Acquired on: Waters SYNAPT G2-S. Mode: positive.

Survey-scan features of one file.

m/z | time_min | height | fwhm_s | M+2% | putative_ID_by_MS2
326.087 | 1.37 | 1.3e4 | 16 | - |
154.050 | 1.37 | 5.9e3 | 16 | - |
137.046 | 1.37 | 5.1e3 | 25 | - |
173.079 | 1.45 | 6.6e3 | 15 | - |
325.053 | 1.45 | 4.4e3 | 35 | - |
149.023 | 1.45 | 3.6e3 | 15 | - |
276.144 | 1.51 | 5.6e4 | 16 | - |
343.063 | 1.51 | 3.7e4 | 16 | - |
182.068 | 1.51 | 2.9e4 | 16 | - | C6H8N5O2+
239.100 | 1.51 | 1.9e4 | 16 | - |
257.113 | 1.51 | 1.8e4 | 16 | - |
166.050 | 1.51 | 7.0e3 | 16 | - |
140.082 | 1.51 | 4.6e3 | 16 | - |
167.032 | 1.51 | 4.4e3 | 16 | - |
112.076 | 1.51 | 3.7e3 | 16 | - |
365.044 | 1.51 | 3.4e3 | 16 | - |
341.047 | 1.51 | 3.3e3 | 16 | - |
260.149 | 1.57 | 3.4e4 | 12 | - |
218.139 | 1.57 | 2.9e4 | 15 | - |
203.081 | 1.57 | 2.3e4 | 15 | - | C11H11N2O2+
221.092 | 1.57 | 1.2e4 | 15 | - | C11H13N2O3+
175.087 | 1.57 | 1.0e4 | 15 | - |
145.050 | 1.57 | 8.5e3 | 15 | - |
157.076 | 1.57 | 6.0e3 | 15 | - |
158.061 | 1.57 | 5.2e3 | 15 | - |
322.038 | 1.57 | 4.6e3 | 15 | - |
159.065 | 1.57 | 3.4e3 | 12 | - |
183.052 | 1.65 | 1.5e5 | 16 | - | C6H7N4O3+
155.057 | 1.65 | 1.1e4 | 20 | - |
139.051 | 1.65 | 7.2e3 | 12 | - |
125.024 | 1.65 | 6.0e3 | 21 | - |
271.092 | 1.65 | 5.1e3 | 12 | - |
126.030 | 1.65 | 3.9e3 | 20 | - |
180.088 | 1.70 | 7.5e4 | 17 | - |
262.165 | 1.70 | 4.7e4 | 17 | - |
148.040 | 1.70 | 9.5e3 | 13 | - |
312.130 | 1.70 | 8.6e3 | 17 | - |
150.092 | 1.70 | 8.3e3 | 17 | - |
160.097 | 1.70 | 8.0e3 | 29 | - |
334.111 | 1.70 | 6.8e3 | 20 | - |
223.107 | 1.70 | 4.0e3 | 42 | - |
167.057 | 1.78 | 2.7e5 | 17 | - | C6H7N4O2+
239.100 | 1.78 | 6.9e4 | 17 | - |
367.149 | 1.78 | 5.6e4 | 17 | - |
179.118 | 1.78 | 2.4e4 | 17 | - |
227.103 | 1.78 | 1.1e4 | 17 | - |
231.084 | 1.78 | 1.0e4 | 13 | - |
334.185 | 1.78 | 6.3e3 | 17 | - |
250.092 | 1.78 | 5.7e3 | 17 | - |
158.081 | 1.78 | 4.6e3 | 12 | - |
251.101 | 1.78 | 4.0e3 | 20 | - |
120.081 | 1.84 | 3.6e5 | 17 | - | C8H10N+
290.160 | 1.84 | 1.2e5 | 13 | - |
166.087 | 1.84 | 4.1e4 | 17 | - |
103.055 | 1.84 | 4.0e4 | 25 | - |
169.097 | 1.84 | 1.6e4 | 17 | - |
184.097 | 1.84 | 1.3e4 | 12 | - |
253.117 | 1.84 | 1.2e4 | 17 | - |
192.066 | 1.84 | 1.1e4 | 17 | - |
170.080 | 1.84 | 1.1e4 | 20 | - |
154.050 | 1.84 | 9.6e3 | 17 | - |
127.039 | 1.84 | 8.8e3 | 17 | - |
325.053 | 1.84 | 8.7e3 | 25 | - |
118.087 | 1.84 | 7.9e3 | 17 | - |
256.118 | 1.84 | 7.2e3 | 24 | - |
213.074 | 1.84 | 4.4e3 | 20 | - |
131.051 | 1.84 | 4.3e3 | 20 | - |
316.096 | 1.84 | 4.1e3 | 21 | - |
209.092 | 1.84 | 3.8e3 | 20 | - |
273.059 | 1.84 | 3.8e3 | 37 | - |
100.076 | 1.84 | 3.5e3 | 13 | - |
197.067 | 1.92 | 3.3e5 | 12 | - |
207.111 | 1.92 | 9.8e4 | 12 | - |
148.112 | 1.92 | 9.5e4 | 16 | - |
302.160 | 1.92 | 6.9e4 | 12 | - |
126.092 | 1.92 | 4.3e4 | 20 | - |
206.044 | 1.92 | 2.8e4 | 12 | - |
274.165 | 1.92 | 2.3e4 | 12 | - |
213.124 | 1.92 | 2.0e4 | 16 | - |
237.124 | 1.92 | 1.8e4 | 16 | - |
327.068 | 1.92 | 1.4e4 | 17 | - |
192.102 | 1.92 | 1.4e4 | 16 | - |
171.065 | 1.92 | 1.2e4 | 16 | - |
107.049 | 1.92 | 1.1e4 | 16 | - |
153.055 | 1.92 | 8.4e3 | 16 | - |
178.050 | 1.92 | 6.6e3 | 12 | - |
274.092 | 1.92 | 6.5e3 | 21 | - |
129.055 | 1.92 | 5.9e3 | 20 | - |
177.103 | 1.92 | 4.9e3 | 32 | - |
204.086 | 1.92 | 3.7e3 | 12 | - |
292.102 | 1.92 | 3.7e3 | 12 | - |
181.072 | 1.98 | 1.5e6 | 17 | - | C7H9N4O2+
132.045 | 1.98 | 1.3e5 | 12 | - |
247.129 | 1.98 | 4.6e4 | 12 | - |
121.029 | 1.98 | 4.5e4 | 17 | - |
275.111 | 1.98 | 3.8e4 | 25 | - |
255.134 | 1.98 | 2.5e4 | 12 | - |
201.123 | 1.98 | 2.4e4 | 17 | - |
277.117 | 1.98 | 2.2e4 | 21 | - |
224.128 | 1.98 | 1.4e4 | 17 | - |
137.060 | 1.98 | 1.3e4 | 21 | - |
130.050 | 1.98 | 1.2e4 | 29 | - |
104.050 | 1.98 | 1.1e4 | 21 | - |
195.113 | 1.98 | 9.9e3 | 21 | - |
172.097 | 1.98 | 9.3e3 | 21 | - |
367.063 | 1.98 | 9.3e3 | 24 | - |
286.139 | 1.98 | 8.0e3 | 16 | - |
150.055 | 1.98 | 7.0e3 | 29 | - |
116.071 | 1.98 | 6.6e3 | 42 | - |
156.078 | 1.98 | 6.5e3 | 21 | - |
110.072 | 1.98 | 6.4e3 | 21 | - |
229.118 | 1.98 | 5.8e3 | 21 | - |
267.133 | 1.98 | 5.8e3 | 21 | - |
339.094 | 1.98 | 5.5e3 | 20 | - |
254.102 | 1.98 | 5.2e3 | 24 | - |
238.107 | 1.98 | 5.1e3 | 21 | - |
381.078 | 1.98 | 5.0e3 | 12 | - |
155.070 | 1.98 | 4.7e3 | 12 | - |
229.068 | 1.98 | 4.2e3 | 21 | - |
269.112 | 1.98 | 3.4e3 | 25 | - |
227.090 | 1.98 | 3.3e3 | 29 | - |
188.071 | 2.04 | 6.5e5 | 16 | - | C11H10NO2+
146.061 | 2.04 | 2.9e5 | 16 | - |
316.175 | 2.04 | 1.6e5 | 12 | - |
144.081 | 2.04 | 9.1e4 | 29 | - |
118.066 | 2.04 | 8.5e4 | 16 | - |
205.097 | 2.04 | 5.1e4 | 21 | - |
302.196 | 2.04 | 4.2e4 | 16 | - |
151.039 | 2.04 | 4.1e4 | 16 | - |
120.045 | 2.04 | 3.2e4 | 21 | - |
132.102 | 2.04 | 2.2e4 | 12 | - |
143.073 | 2.04 | 2.1e4 | 21 | - |
211.058 | 2.04 | 2.0e4 | 16 | - |
344.206 | 2.04 | 1.7e4 | 16 | - |
132.081 | 2.04 | 1.5e4 | 21 | - |
142.065 | 2.04 | 1.4e4 | 25 | - |
255.084 | 2.04 | 1.3e4 | 16 | - |
115.055 | 2.04 | 1.0e4 | 32 | - |
235.107 | 2.04 | 9.9e3 | 16 | - |
117.058 | 2.04 | 9.4e3 | 21 | - |
269.149 | 2.04 | 9.0e3 | 32 | - |
172.040 | 2.04 | 7.4e3 | 24 | - |
160.076 | 2.04 | 7.1e3 | 21 | - |
197.092 | 2.04 | 6.5e3 | 16 | - |
387.162 | 2.04 | 5.1e3 | 29 | - |
399.125 | 2.04 | 5.1e3 | 34 | - |
215.089 | 2.04 | 5.0e3 | 16 | - |
136.039 | 2.04 | 4.9e3 | 21 | - |
139.039 | 2.04 | 4.8e3 | 34 | - |
211.108 | 2.04 | 4.8e3 | 21 | - |
163.039 | 2.04 | 4.6e3 | 21 | - |
198.112 | 2.04 | 4.5e3 | 16 | - |
217.105 | 2.04 | 4.2e3 | 34 | - |
319.135 | 2.04 | 4.0e3 | 24 | - |
167.069 | 2.04 | 4.0e3 | 12 | - |
288.180 | 2.13 | 3.6e4 | 17 | - |
209.129 | 2.13 | 3.6e4 | 20 | - |
197.129 | 2.13 | 2.9e4 | 17 | - |
346.222 | 2.13 | 2.7e4 | 17 | - |
166.086 | 2.13 | 2.1e4 | 17 | - |
395.094 | 2.13 | 1.3e4 | 29 | - |
427.157 | 2.13 | 1.2e4 | 20 | - |
263.139 | 2.13 | 1.1e4 | 29 | - |
210.113 | 2.13 | 1.1e4 | 33 | - |
245.099 | 2.13 | 7.7e3 | 46 | - |
425.141 | 2.13 | 6.7e3 | 20 | - |
327.141 | 2.13 | 6.1e3 | 13 | - |
338.133 | 2.13 | 6.0e3 | 21 | - |
195.064 | 2.13 | 4.8e3 | 21 | - |
339.069 | 2.13 | 4.5e3 | 21 | - |
252.085 | 2.13 | 3.5e3 | 21 | - |
439.120 | 2.13 | 3.4e3 | 17 | - |
162.055 | 2.19 | 2.0e4 | 17 | - |
154.086 | 2.19 | 1.2e4 | 22 | - |
191.107 | 2.19 | 5.8e3 | 17 | - |
385.146 | 2.19 | 5.7e3 | 24 | - |
177.055 | 2.19 | 4.3e3 | 33 | - |
117.071 | 2.19 | 3.3e3 | 33 | - |
225.073 | 2.27 | 1.5e4 | 17 | - |
263.102 | 2.27 | 1.2e4 | 17 | - |
320.119 | 2.27 | 1.2e4 | 24 | - |
289.124 | 2.27 | 9.9e3 | 12 | - |
134.061 | 2.27 | 9.7e3 | 33 | - |
317.120 | 2.27 | 9.5e3 | 20 | - |
152.071 | 2.27 | 7.6e3 | 17 | - |
379.100 | 2.27 | 5.9e3 | 20 | - |
149.060 | 2.27 | 5.8e3 | 25 | - |
407.094 | 2.27 | 4.0e3 | 20 | - |
231.063 | 2.27 | 3.8e3 | 29 | - |
313.126 | 2.27 | 3.7e3 | 20 | - |
130.051 | 2.33 | 1.1e6 | 12 | - |
287.100 | 2.33 | 8.5e5 | 12 | - | C13H16N2O4 [M+Na]+
248.092 | 2.33 | 2.0e5 | 12 | - |
136.076 | 2.33 | 1.5e5 | 12 | - |
129.066 | 2.33 | 1.5e5 | 12 | - |
247.108 | 2.33 | 1.1e5 | 25 | - |
243.134 | 2.33 | 8.2e4 | 12 | - |
147.077 | 2.33 | 8.1e4 | 12 | - |
219.113 | 2.33 | 3.5e4 | 25 | - |
220.097 | 2.33 | 2.4e4 | 12 | - |
401.142 | 2.33 | 8.8e3 | 20 | - |
174.056 | 2.33 | 6.6e3 | 25 | - |
207.064 | 2.33 | 5.9e3 | 24 | - |
265.117 | 2.41 | 7.0e5 | 12 | - |
118.066 | 2.41 | 1.3e5 | 16 | - |
105.034 | 2.41 | 6.1e4 | 16 | - |
330.191 | 2.41 | 3.5e4 | 16 | - |
425.177 | 2.41 | 1.6e4 | 12 | - |
123.045 | 2.41 | 1.2e4 | 20 | - |
241.105 | 2.41 | 1.1e4 | 58 | - |
385.110 | 2.41 | 6.3e3 | 20 | - |
346.222 | 2.41 | 4.6e3 | 24 | - |
353.156 | 2.41 | 3.8e3 | 29 | - |
333.152 | 2.41 | 3.8e3 | 25 | - |
285.130 | 2.47 | 4.6e4 | 24 | - |
130.066 | 2.47 | 3.7e4 | 25 | - |
340.175 | 2.47 | 3.4e4 | 17 | - |
258.170 | 2.47 | 2.9e4 | 12 | - |
342.191 | 2.47 | 2.5e4 | 12 | - |
326.196 | 2.47 | 1.9e4 | 12 | - |
196.095 | 2.47 | 1.8e4 | 20 | - |
229.105 | 2.47 | 1.5e4 | 17 | - |
147.044 | 2.47 | 1.0e4 | 42 | - |
179.107 | 2.47 | 8.8e3 | 20 | - |
281.099 | 2.47 | 7.9e3 | 20 | - |
183.101 | 2.47 | 6.9e3 | 17 | - |
223.095 | 2.47 | 6.4e3 | 29 | - |
311.146 | 2.47 | 6.0e3 | 42 | - |
165.091 | 2.47 | 4.5e3 | 20 | - |
219.101 | 2.47 | 3.6e3 | 37 | - |
427.193 | 2.47 | 3.6e3 | 24 | - |
137.096 | 2.47 | 3.5e3 | 20 | - |
283.115 | 2.53 | 3.4e5 | 29 | - |
267.121 | 2.53 | 2.1e4 | 29 | - |
237.074 | 2.53 | 1.4e4 | 20 | - |
292.156 | 2.53 | 1.1e4 | 16 | - |
309.131 | 2.53 | 9.3e3 | 20 | - |
318.227 | 2.53 | 7.8e3 | 16 | - |
350.087 | 2.53 | 6.9e3 | 20 | - |
125.060 | 2.53 | 6.9e3 | 29 | - |
189.091 | 2.53 | 6.6e3 | 16 | - |
403.157 | 2.53 | 5.6e3 | 16 | - |
161.096 | 2.53 | 4.6e3 | 29 | - |
302.196 | 2.61 | 1.4e5 | 17 | - |
239.089 | 2.61 | 5.4e4 | 17 | - |
146.061 | 2.61 | 1.9e4 | 17 | - |
223.144 | 2.61 | 1.2e4 | 20 | - |
316.212 | 2.61 | 9.1e3 | 20 | - |
263.089 | 2.61 | 6.4e3 | 29 | - |
379.173 | 2.61 | 6.0e3 | 29 | - |
219.063 | 2.61 | 5.7e3 | 25 | - |
199.022 | 2.61 | 5.6e3 | 32 | - |
308.186 | 2.61 | 4.8e3 | 22 | - |
299.147 | 2.61 | 4.4e3 | 20 | - |
225.110 | 2.67 | 5.8e4 | 20 | - |
130.050 | 2.67 | 4.7e4 | 12 | - |
245.150 | 2.67 | 2.7e4 | 22 | - |
129.067 | 2.67 | 2.0e4 | 17 | - |
135.044 | 2.67 | 1.5e4 | 20 | - |
397.110 | 2.67 | 1.1e4 | 17 | - |
269.136 | 2.67 | 9.5e3 | 17 | - |
369.151 | 2.67 | 8.0e3 | 17 | - |
149.097 | 2.67 | 5.2e3 | 34 | - |
328.212 | 2.75 | 5.6e4 | 17 | - |
297.144 | 2.75 | 1.2e4 | 24 | - |
294.170 | 2.75 | 7.2e3 | 34 | - |
119.086 | 2.75 | 4.2e3 | 37 | - |
163.007 | 2.75 | 4.2e3 | 17 | - |
237.074 | 2.81 | 1.8e5 | 17 | - |
374.084 | 2.81 | 4.3e4 | 17 | - |
130.066 | 2.81 | 4.1e4 | 17 | - |
137.060 | 2.81 | 3.1e4 | 17 | - |
176.071 | 2.81 | 1.8e4 | 25 | - | C10H10NO2+
133.065 | 2.81 | 1.8e4 | 17 | - |
105.070 | 2.81 | 1.4e4 | 17 | - |
179.070 | 2.81 | 9.8e3 | 24 | - |
151.076 | 2.81 | 7.8e3 | 25 | - |
161.060 | 2.81 | 7.0e3 | 32 | - |
109.065 | 2.81 | 6.5e3 | 25 | - |
135.081 | 2.81 | 6.5e3 | 17 | - |
153.055 | 2.81 | 4.4e3 | 20 | - |
387.127 | 2.81 | 4.3e3 | 17 | - |
371.131 | 2.81 | 4.0e3 | 41 | - |
121.029 | 2.89 | 8.9e4 | 15 | - |
239.126 | 2.89 | 6.5e3 | 25 | - |
396.169 | 2.89 | 3.9e3 | 25 | - |
383.131 | 2.94 | 2.1e4 | 25 | - |
207.100 | 2.94 | 8.3e3 | 42 | - |
480.185 | 2.94 | 5.5e3 | 33 | - |
304.154 | 2.94 | 4.7e3 | 25 | - |
279.132 | 3.00 | 4.1e5 | 15 | 1 |
257.150 | 3.00 | 3.5e5 | 15 | - | C12H21N2O4+
272.186 | 3.00 | 1.3e5 | 15 | - |
344.207 | 3.00 | 9.0e4 | 15 | - |
240.123 | 3.00 | 4.0e4 | 15 | - |
130.051 | 3.00 | 3.9e4 | 15 | - |
221.079 | 3.00 | 1.8e4 | 15 | - |
129.067 | 3.00 | 1.5e4 | 15 | - |
397.110 | 3.00 | 1.4e4 | 15 | - |
427.194 | 3.00 | 5.9e3 | 15 | - |
307.116 | 3.00 | 5.4e3 | 20 | - |
212.128 | 3.00 | 4.1e3 | 17 | - |
163.076 | 3.00 | 3.9e3 | 15 | - |
239.089 | 3.08 | 1.2e5 | 17 | - |
399.126 | 3.08 | 1.8e4 | 20 | - |
483.146 | 3.08 | 1.3e4 | 15 | - |
197.081 | 3.08 | 1.0e4 | 29 | - |
372.237 | 3.08 | 5.9e3 | 25 | - |
227.126 | 3.08 | 3.3e3 | 20 | - |
265.105 | 3.14 | 8.1e3 | 29 | - |
223.095 | 3.14 | 8.1e3 | 25 | - |
311.183 | 3.14 | 8.0e3 | 17 | - |
469.167 | 3.14 | 7.4e3 | 21 | - |
467.152 | 3.14 | 6.3e3 | 20 | - |
151.076 | 3.14 | 5.4e3 | 17 | - |
388.232 | 3.14 | 4.5e3 | 13 | - |
120.081 | 3.14 | 4.3e3 | 17 | - |
302.142 | 3.14 | 4.1e3 | 24 | - |
229.120 | 3.14 | 3.3e3 | 24 | - |
345.151 | 3.22 | 3.6e3 | 24 | - |
291.131 | 3.28 | 4.2e4 | 13 | - |
269.149 | 3.28 | 2.1e4 | 13 | - |
123.081 | 3.28 | 5.1e3 | 20 | - |
107.049 | 3.28 | 4.7e3 | 17 | - |
252.123 | 3.28 | 4.2e3 | 13 | - |
390.248 | 3.28 | 4.0e3 | 24 | - |
337.162 | 3.28 | 3.4e3 | 72 | - |
272.186 | 3.36 | 1.1e5 | 15 | - |
330.227 | 3.36 | 6.1e4 | 15 | - |
374.253 | 3.36 | 3.8e3 | 15 | - |
284.185 | 3.42 | 2.6e5 | 17 | - |
287.146 | 3.42 | 1.6e4 | 20 | - |
225.111 | 3.42 | 1.4e4 | 20 | - |
843.625 | 3.42 | 8.4e3 | 12 | - |
675.099 | 3.42 | 7.1e3 | 12 | - |
843.370 | 3.42 | 7.0e3 | 12 | - |
387.162 | 3.42 | 6.7e3 | 20 | - |
675.300 | 3.42 | 5.8e3 | 12 | - |
473.197 | 3.42 | 5.4e3 | 17 | - |
674.899 | 3.42 | 5.0e3 | 12 | - |
247.093 | 3.42 | 4.4e3 | 20 | - |
844.124 | 3.42 | 3.8e3 | 20 | - |
210.111 | 3.42 | 3.4e3 | 28 | - |
385.146 | 3.48 | 6.5e4 | 15 | - |
332.242 | 3.48 | 4.4e4 | 20 | - |
462.232 | 3.48 | 3.3e4 | 24 | - |
209.115 | 3.48 | 1.1e4 | 15 | - |
203.070 | 3.48 | 9.1e3 | 15 | - |
407.129 | 3.48 | 6.7e3 | 15 | - |
401.117 | 3.48 | 4.7e3 | 24 | - |
269.137 | 3.48 | 4.0e3 | 12 | - |
346.222 | 3.56 | 1.0e5 | 17 | - |
221.078 | 3.56 | 4.3e4 | 17 | - |
181.086 | 3.56 | 3.2e4 | 20 | - |
135.081 | 3.56 | 1.8e4 | 17 | - |
309.130 | 3.56 | 8.3e3 | 17 | - |
163.075 | 3.56 | 5.9e3 | 17 | - |
429.185 | 3.56 | 4.2e3 | 21 | - |
411.198 | 3.62 | 1.6e4 | 17 | - |
354.227 | 3.62 | 5.1e3 | 21 | - |
447.196 | 3.62 | 4.0e3 | 33 | - |
115.055 | 3.69 | 1.0e4 | 17 | - |
344.243 | 3.75 | 2.1e4 | 17 | - |
304.157 | 3.75 | 1.4e4 | 17 | - |
359.131 | 3.75 | 7.6e3 | 20 | - |
469.177 | 3.75 | 6.5e3 | 21 | - |
191.143 | 3.75 | 3.7e3 | 28 | - |
316.211 | 3.75 | 3.5e3 | 20 | - |
483.146 | 3.83 | 2.2e4 | 23 | 6 |
302.196 | 3.83 | 2.2e4 | 15 | - |
283.151 | 3.83 | 6.7e3 | 28 | - |
207.102 | 3.83 | 5.8e3 | 20 | - |
240.121 | 3.83 | 5.1e3 | 40 | - |
307.115 | 3.83 | 3.5e3 | 15 | - |
481.130 | 3.89 | 1.2e4 | 12 | - |
383.130 | 3.89 | 1.0e4 | 20 | - |
372.237 | 3.89 | 6.5e3 | 17 | - |
387.162 | 3.89 | 5.7e3 | 17 | - |
269.136 | 3.89 | 5.5e3 | 20 | - |
271.151 | 3.89 | 5.1e3 | 25 | - |
165.055 | 3.89 | 4.8e3 | 17 | - |
223.096 | 3.89 | 4.1e3 | 17 | - |
263.089 | 3.89 | 3.5e3 | 17 | - |
332.243 | 3.95 | 3.4e4 | 15 | - |
233.117 | 3.95 | 2.0e4 | 15 | - |
425.143 | 3.95 | 8.6e3 | 15 | - |
137.060 | 3.95 | 8.4e3 | 15 | - |
189.091 | 3.95 | 7.1e3 | 15 | - |
251.126 | 3.95 | 6.2e3 | 15 | - |
215.107 | 3.95 | 5.5e3 | 28 | - |
354.227 | 4.03 | 1.8e4 | 20 | - |
421.146 | 4.09 | 1.2e4 | 17 | - |
311.146 | 4.09 | 7.2e3 | 21 | - |
454.207 | 4.09 | 6.0e3 | 17 | - |
180.102 | 4.09 | 3.7e3 | 17 | - |
159.117 | 4.09 | 3.3e3 | 17 | - |
265.105 | 4.17 | 1.4e4 | 28 | - |
471.183 | 4.17 | 9.8e3 | 17 | - |
385.146 | 4.17 | 7.5e3 | 17 | - |
376.269 | 4.17 | 6.4e3 | 20 | - |
